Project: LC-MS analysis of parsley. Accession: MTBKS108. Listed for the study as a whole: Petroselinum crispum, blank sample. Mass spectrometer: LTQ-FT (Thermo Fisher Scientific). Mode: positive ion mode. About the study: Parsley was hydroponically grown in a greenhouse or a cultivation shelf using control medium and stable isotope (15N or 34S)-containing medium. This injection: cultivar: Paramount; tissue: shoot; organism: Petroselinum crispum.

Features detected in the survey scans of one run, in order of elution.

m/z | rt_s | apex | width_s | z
552.885 | 4675 | 4.5e4 | 21 | -
691.101 | 4675 | 4.4e4 | 24 | -
1483.071 | 4675 | 3.9e4 | 22 | 1
341.210 | 4683 | 3.7e4 | 9 | -
337.273 | 4690 | 1.1e5 | 9 | 1
691.104 | 4692 | 3.8e4 | 20 | -
614.321 | 4693 | 4.8e4 | 14 | -
552.891 | 4693 | 4.2e4 | 14 | -
955.579 | 4696 | 1.1e5 | 13 | 1
381.204 | 4696 | 9.0e4 | 21 | -
397.177 | 4696 | 3.9e4 | 20 | 1
337.274 | 4698 | 1.3e5 | 13 | 1
836.508 | 4698 | 1.1e5 | 15 | 1
739.418 | 4698 | 6.5e4 | 18 | 1
614.343 | 4702 | 4.0e4 | 6 | -
493.337 | 4745 | 8.0e4 | 19 | 1
677.372 | 4745 | 6.3e4 | 23 | 1
475.326 | 4745 | 4.7e4 | 19 | 1
693.345 | 4747 | 7.8e4 | 23 | 1
331.284 | 4747 | 5.1e4 | 17 | 1
478.283 | 4775 | 8.6e4 | 19 | 1
337.274 | 4777 | 3.7e4 | 14 | 1
955.579 | 4778 | 1.0e5 | 15 | 1
552.910 | 4795 | 4.0e4 | 19 | -
614.342 | 4795 | 4.0e4 | 17 | -
614.344 | 4799 | 4.2e4 | 21 | -
614.332 | 4801 | 5.1e4 | 47 | -
552.898 | 4801 | 4.3e4 | 8 | -
691.115 | 4801 | 4.2e4 | 20 | -
614.321 | 4805 | 4.8e4 | 15 | -
552.893 | 4805 | 4.0e4 | 20 | -
614.311 | 4806 | 4.4e4 | 7 | -
235.188 | 4813 | 4.3e4 | 8 | -
234.185 | 4821 | 1.0e5 | 11 | -
532.348 | 4838 | 1.1e5 | 19 | 1
353.268 | 4838 | 7.5e4 | 21 | 1
553.277 | 4838 | 6.6e4 | 23 | 1
515.321 | 4840 | 9.2e4 | 19 | 1
537.303 | 4840 | 4.9e4 | 21 | 1
200.201 | 4853 | 5.5e4 | 23 | 1
655.390 | 4857 | 1.2e5 | 19 | 1
672.416 | 4857 | 6.1e4 | 21 | 1
200.201 | 4859 | 5.2e4 | 13 | 1
1039.674 | 4892 | 5.9e4 | 19 | 1
832.625 | 4895 | 6.9e4 | 24 | 1
520.352 | 4895 | 4.5e4 | 19 | 1
598.317 | 4895 | 4.3e4 | 19 | 1
327.271 | 4897 | 4.6e4 | 14 | 1
287.091 | 4898 | 4.1e4 | 16 | -
552.888 | 4900 | 4.9e4 | 12 | -
614.317 | 4901 | 5.9e4 | 19 | -
691.103 | 4901 | 4.8e4 | 15 | -
341.251 | 4904 | 4.1e4 | 66 | 1
614.349 | 4904 | 3.8e4 | 6 | -
614.326 | 4906 | 5.5e4 | 35 | -
327.271 | 4906 | 5.2e4 | 7 | -
430.389 | 4907 | 4.1e4 | 14 | 1
651.156 | 4910 | 7.3e4 | 49 | 1
327.271 | 4910 | 5.6e4 | 13 | 1
691.115 | 4911 | 4.6e4 | 42 | -
204.102 | 4913 | 4.7e4 | 20 | 1
599.409 | 4914 | 4.1e4 | 22 | 1
517.185 | 4915 | 1.1e5 | 17 | 1
552.895 | 4915 | 4.8e4 | 35 | -
691.104 | 4915 | 4.4e4 | 6 | -
633.415 | 4918 | 5.5e4 | 19 | 1
552.866 | 4925 | 3.7e4 | 8 | -
482.324 | 4934 | 6.9e4 | 27 | 1
786.425 | 4941 | 3.7e4 | 63 | -
614.317 | 4945 | 4.4e4 | 14 | -
251.200 | 4950 | 5.6e4 | 24 | -
614.324 | 4950 | 3.8e4 | 5 | -
271.096 | 4953 | 5.1e4 | 22 | 1
887.492 | 4956 | 4.6e4 | 26 | -
858.399 | 4956 | 4.4e4 | 16 | -
614.306 | 4956 | 4.0e4 | 13 | -
614.296 | 4956 | 3.9e4 | 8 | -
251.201 | 4958 | 7.7e4 | 19 | 1
472.217 | 4958 | 5.1e4 | 29 | -
614.288 | 4958 | 4.5e4 | 8 | -
691.076 | 4958 | 4.1e4 | 8 | -
552.861 | 4958 | 3.7e4 | 11 | -
882.536 | 4959 | 8.7e4 | 19 | 1
450.285 | 4961 | 1.3e5 | 27 | 1
919.429 | 4961 | 5.5e4 | 19 | -
433.251 | 4961 | 5.4e4 | 26 | 1
745.467 | 4963 | 6.5e4 | 14 | 1
552.883 | 4963 | 4.6e4 | 21 | -
353.211 | 4963 | 3.7e4 | 20 | 1
859.407 | 4964 | 1.1e5 | 21 | 1
395.219 | 4966 | 1.2e5 | 22 | 1
767.449 | 4966 | 9.2e4 | 19 | 1
411.193 | 4966 | 5.1e4 | 22 | 1
371.222 | 4967 | 5.4e4 | 22 | 1
614.299 | 4967 | 5.1e4 | 11 | -
691.083 | 4967 | 4.5e4 | 9 | -
858.400 | 4967 | 3.8e4 | 8 | -
952.592 | 4973 | 7.3e4 | 17 | 1
614.324 | 4975 | 5.0e4 | 12 | -
552.895 | 4975 | 4.4e4 | 32 | -
614.339 | 4980 | 4.6e4 | 11 | -
691.129 | 4980 | 3.9e4 | 11 | -
552.904 | 4981 | 4.2e4 | 11 | -
614.328 | 4983 | 4.7e4 | 10 | -
691.114 | 4983 | 4.1e4 | 24 | -
558.296 | 4983 | 3.9e4 | 11 | 1
558.296 | 4995 | 4.1e4 | 14 | -
952.592 | 5003 | 8.5e4 | 22 | 1
614.313 | 5005 | 4.2e4 | 30 | -
691.100 | 5005 | 3.8e4 | 31 | -
552.884 | 5005 | 3.7e4 | 31 | -
433.258 | 5008 | 1.3e5 | 24 | 1
455.240 | 5009 | 6.4e4 | 21 | 1
450.285 | 5009 | 6.2e4 | 22 | 1
471.214 | 5011 | 1.3e5 | 21 | 1
886.544 | 5017 | 1.2e5 | 16 | 1
454.284 | 5022 | 6.1e4 | 25 | 1
313.274 | 5024 | 5.2e4 | 9 | 1
312.362 | 5036 | 3.9e4 | 10 | 1
679.405 | 5055 | 6.6e4 | 20 | 1
735.371 | 5055 | 5.2e4 | 20 | 1
714.442 | 5057 | 7.8e4 | 18 | 1
517.352 | 5057 | 5.3e4 | 16 | 1
522.282 | 5059 | 9.1e4 | 33 | -
719.398 | 5059 | 3.7e4 | 20 | -
480.308 | 5076 | 3.8e4 | 24 | 1
337.274 | 5082 | 3.9e4 | 49 | 1
449.266 | 5090 | 7.8e4 | 105 | -
337.274 | 5102 | 3.7e4 | 24 | -
327.271 | 5106 | 3.9e4 | 118 | -
694.429 | 5128 | 4.4e4 | 20 | 1
248.201 | 5140 | 5.1e4 | 6 | -
499.326 | 5146 | 4.9e4 | 17 | -
534.364 | 5148 | 4.5e4 | 21 | 1
614.326 | 5151 | 3.9e4 | 24 | -
614.316 | 5155 | 3.7e4 | 14 | -
233.043 | 5158 | 4.8e4 | 9 | -
233.044 | 5161 | 1.1e5 | 23 | -
614.336 | 5161 | 4.4e4 | 23 | -
552.905 | 5161 | 3.9e4 | 26 | -
248.201 | 5166 | 1.0e5 | 14 | -
480.308 | 5172 | 1.3e5 | 35 | 1
327.271 | 5177 | 3.9e4 | 43 | -
327.271 | 5189 | 3.7e4 | 17 | -
614.334 | 5205 | 4.8e4 | 19 | -
614.326 | 5207 | 4.1e4 | 15 | -
691.121 | 5207 | 4.0e4 | 21 | -
552.902 | 5209 | 4.3e4 | 21 | -
502.650 | 5212 | 4.3e4 | 14 | -
696.206 | 5213 | 5.3e4 | 15 | -
651.155 | 5213 | 4.7e4 | 303 | 1
204.037 | 5213 | 4.5e4 | 26 | -
272.100 | 5215 | 1.1e5 | 12 | 1
614.354 | 5215 | 7.3e4 | 17 | -
691.145 | 5215 | 6.5e4 | 17 | -
552.920 | 5215 | 6.4e4 | 9 | -
750.205 | 5215 | 5.2e4 | 38 | -
789.877 | 5215 | 3.9e4 | 12 | -
502.656 | 5215 | 3.8e4 | 15 | -
568.145 | 5216 | 7.0e4 | 21 | 1
911.369 | 5216 | 6.7e4 | 15 | 1
517.717 | 5216 | 6.7e4 | 34 | -
519.212 | 5216 | 6.3e4 | 36 | -
967.421 | 5216 | 5.8e4 | 28 | -
496.339 | 5216 | 5.1e4 | 31 | 1
562.073 | 5216 | 4.9e4 | 34 | -
959.677 | 5216 | 4.9e4 | 35 | -
561.196 | 5216 | 4.6e4 | 36 | -
560.322 | 5216 | 4.4e4 | 36 | -
673.221 | 5216 | 4.1e4 | 40 | -
612.646 | 5216 | 4.1e4 | 36 | -
518.464 | 5216 | 4.1e4 | 36 | -
747.088 | 5216 | 4.0e4 | 38 | -
518.837 | 5216 | 3.7e4 | 33 | -
481.134 | 5216 | 3.7e4 | 36 | -
695.705 | 5218 | 1.2e5 | 21 | -
614.344 | 5218 | 7.2e4 | 14 | -
964.826 | 5218 | 6.4e4 | 38 | -
691.135 | 5218 | 6.3e4 | 12 | -
962.244 | 5218 | 6.2e4 | 38 | -
516.973 | 5218 | 5.1e4 | 38 | -
677.023 | 5218 | 4.2e4 | 36 | -
560.660 | 5219 | 1.2e5 | 23 | 1
568.646 | 5221 | 5.0e4 | 20 | 2
675.751 | 5221 | 4.1e4 | 40 | -
695.203 | 5222 | 1.3e5 | 20 | 1
614.336 | 5222 | 8.4e4 | 6 | -
691.119 | 5222 | 6.5e4 | 11 | -
502.642 | 5222 | 5.2e4 | 9 | -
552.907 | 5224 | 6.1e4 | 9 | -
485.341 | 5224 | 3.9e4 | 9 | 1
614.324 | 5225 | 7.4e4 | 16 | -
552.889 | 5225 | 6.6e4 | 6 | -
502.631 | 5225 | 4.4e4 | 17 | -
789.835 | 5225 | 3.8e4 | 17 | -
614.304 | 5227 | 5.4e4 | 6 | -
614.312 | 5227 | 4.4e4 | 13 | -
691.096 | 5227 | 4.3e4 | 13 | -
1120.610 | 5227 | 4.2e4 | 38 | -
1124.113 | 5227 | 4.0e4 | 36 | -
